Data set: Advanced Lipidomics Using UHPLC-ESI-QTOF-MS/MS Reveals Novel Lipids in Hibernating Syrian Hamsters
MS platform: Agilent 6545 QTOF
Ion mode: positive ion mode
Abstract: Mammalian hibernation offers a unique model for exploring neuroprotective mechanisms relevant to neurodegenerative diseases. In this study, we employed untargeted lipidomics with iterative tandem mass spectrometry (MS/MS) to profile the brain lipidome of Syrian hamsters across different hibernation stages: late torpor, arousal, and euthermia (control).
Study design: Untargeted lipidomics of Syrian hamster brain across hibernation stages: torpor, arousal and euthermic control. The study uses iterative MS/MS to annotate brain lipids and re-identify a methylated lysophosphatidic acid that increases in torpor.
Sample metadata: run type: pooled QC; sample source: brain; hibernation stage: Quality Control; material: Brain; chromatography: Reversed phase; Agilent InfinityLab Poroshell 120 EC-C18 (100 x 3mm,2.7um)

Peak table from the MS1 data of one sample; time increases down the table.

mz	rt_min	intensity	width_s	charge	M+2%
210.196	16.77	8.4e2	86	-	-
272.258	16.79	1.0e3	67	-	-
116.144	16.85	6.4e3	370	-	-
214.253	16.85	1.9e3	387	-	-
975.905	16.87	9.8e2	29	-	-
393.298	16.89	7.5e2	71	-	-
929.793	16.92	3.4e3	10	1	28
546.997	16.92	2.3e3	311	-	-
338.255	16.92	8.3e2	153	-	-
908.863	16.94	6.8e3	10	1	22
913.819	16.94	3.4e3	10	1	21
128.125	16.97	1.5e3	8	-	-
672.525	16.97	1.1e3	327	-	-
391.351	17.00	2.0e3	364	-	-
196.181	17.00	1.1e3	353	-	-
243.978	17.05	1.0e3	311	-	-
256.998	17.10	1.8e3	301	-	-
140.126	17.12	1.9e3	263	-	-
152.107	17.12	1.1e3	11	-	-
519.002	17.17	1.0e3	263	-	-
110.084	17.17	1.0e3	59	-	-
381.340	17.19	7.5e2	133	-	-
300.202	17.20	2.1e3	372	-	-
392.990	17.24	9.6e2	127	-	-
227.176	17.27	7.6e2	27	-	-
124.112	17.29	4.8e3	368	-	-
963.906	17.29	2.3e3	26	1	26
172.115	17.29	1.4e3	324	-	-
924.014	17.29	9.8e2	278	-	-
244.955	17.30	1.3e3	316	-	-
128.126	17.32	1.4e3	10	-	-
922.877	17.32	1.1e3	26	-	-
366.996	17.32	9.3e2	314	-	-
157.140	17.35	1.4e3	352	-	-
768.986	17.37	1.3e3	288	-	-
465.030	17.39	9.2e2	306	-	-
465.387	17.39	8.4e2	16	-	-
989.922	17.42	7.9e2	35	1	-
184.170	17.45	4.1e3	369	-	-
285.030	17.45	1.1e3	322	-	-
107.967	17.47	1.1e3	189	-	-
364.342	17.49	9.4e2	313	-	-
271.973	17.50	9.3e2	317	-	-
226.991	17.52	1.3e3	41	-	-
234.185	17.52	1.2e3	303	-	-
374.328	17.52	7.6e2	110	-	-
589.530	17.54	9.6e2	214	-	-
531.407	17.54	8.7e2	114	-	-
409.372	17.54	8.2e2	272	-	-
169.170	17.55	1.5e3	378	-	-
159.037	17.55	1.4e3	342	-	-
372.322	17.57	9.4e2	334	-	-
493.025	17.57	9.4e2	180	-	-
128.126	17.59	1.4e3	10	-	-
450.341	17.60	1.0e3	340	-	-
465.388	17.62	8.6e2	15	-	-
150.126	17.65	7.6e2	20	-	-
283.175	17.69	2.9e3	373	1	-
333.335	17.69	1.5e3	422	-	-
240.154	17.69	7.8e2	75	-	-
644.995	17.70	1.4e3	316	-	-
151.122	17.70	9.3e2	35	-	-
409.004	17.74	7.6e2	14	-	-
433.284	17.75	7.9e2	279	-	-
198.185	17.77	4.1e3	368	-	-
419.315	17.79	1.2e3	335	-	-
226.994	17.79	1.1e3	11	-	-
279.159	17.79	7.5e2	100	-	-
477.031	17.80	8.4e2	213	-	-
339.001	17.84	1.4e3	260	-	-
509.020	17.84	9.5e2	313	-	-
296.295	17.87	9.5e2	79	-	-
575.028	17.87	9.4e2	128	-	-
503.007	17.87	8.7e2	296	-	-
977.922	17.89	1.7e3	13	1	-
686.982	17.89	1.2e3	314	-	-
241.040	17.92	3.0e3	330	-	-
350.327	17.92	1.1e3	19	-	-
673.025	17.92	7.8e2	157	-	-
104.992	17.95	6.5e3	353	-	-
531.002	17.95	3.1e3	15	-	-
269.035	17.95	2.8e3	337	-	-
448.999	17.95	2.7e3	297	-	-
405.010	17.95	1.9e3	300	-	-
670.988	17.95	1.8e3	8	-	-
323.007	17.95	1.7e3	318	-	-
184.980	17.95	1.1e3	24	-	-
629.000	17.95	9.1e2	305	-	-
365.105	17.95	8.8e2	15	-	-
186.995	17.97	3.6e3	353	-	-
433.005	17.97	2.5e3	6	-	-
351.001	17.97	2.2e3	6	-	-
654.994	17.97	2.2e3	5	-	-
556.996	17.97	2.1e3	6	-	-
515.008	17.97	2.1e3	4	-	-
572.990	17.97	2.0e3	7	-	-
104.107	17.97	1.8e3	8	-	-
752.991	17.97	1.7e3	8	-	-
392.991	17.97	1.5e3	12	-	-
638.999	17.97	1.2e3	6	-	-
588.985	17.97	1.1e3	259	-	-
736.997	17.97	1.1e3	5	-	-
228.984	17.99	3.2e3	10	-	-
352.975	17.99	1.5e3	4	-	-
242.977	17.99	1.4e3	6	-	-
270.970	18.00	9.2e2	15	-	-
160.974	18.00	7.8e2	4	-	-
103.956	18.02	1.9e3	8	-	-
872.637	18.02	1.3e3	6	1	-
395.411	18.02	1.0e3	4	-	-
868.604	18.02	1.0e3	5	1	-
330.901	18.02	9.9e2	9	-	-
866.589	18.02	9.8e2	6	1	-
858.622	18.02	9.0e2	5	-	-
164.921	18.04	6.3e3	6	-	-
844.606	18.04	5.9e3	6	1	-
818.590	18.04	4.6e3	6	1	15
248.897	18.04	1.8e3	6	-	-
790.559	18.04	1.1e3	7	1	-
164.958	18.04	1.1e3	5	-	-
105.954	18.04	1.1e3	6	-	-
166.957	18.04	1.1e3	5	-	-
840.571	18.04	8.4e2	8	1	-
106.905	18.05	4.2e3	6	-	-
108.904	18.05	3.8e3	8	-	-
215.223	18.05	1.9e3	5	-	-
203.223	18.05	1.3e3	7	-	-
146.165	18.05	1.1e3	6	-	-
129.139	18.05	1.0e3	7	-	-
147.931	18.05	9.3e2	7	-	-
158.165	18.05	8.0e2	9	-	-
149.931	18.05	7.8e2	8	-	-
206.910	18.07	1.1e3	8	-	-
227.223	18.09	1.3e3	11	-	-
760.584	18.15	1.9e3	13	1	20
184.073	18.20	2.9e3	34	-	-
130.050	18.25	8.0e2	28	-	-
760.584	18.67	2.6e3	5	1	-
721.507	18.67	2.3e3	5	1	-
734.568	18.67	1.1e3	5	-	-
155.974	18.93	2.8e3	6	-	-
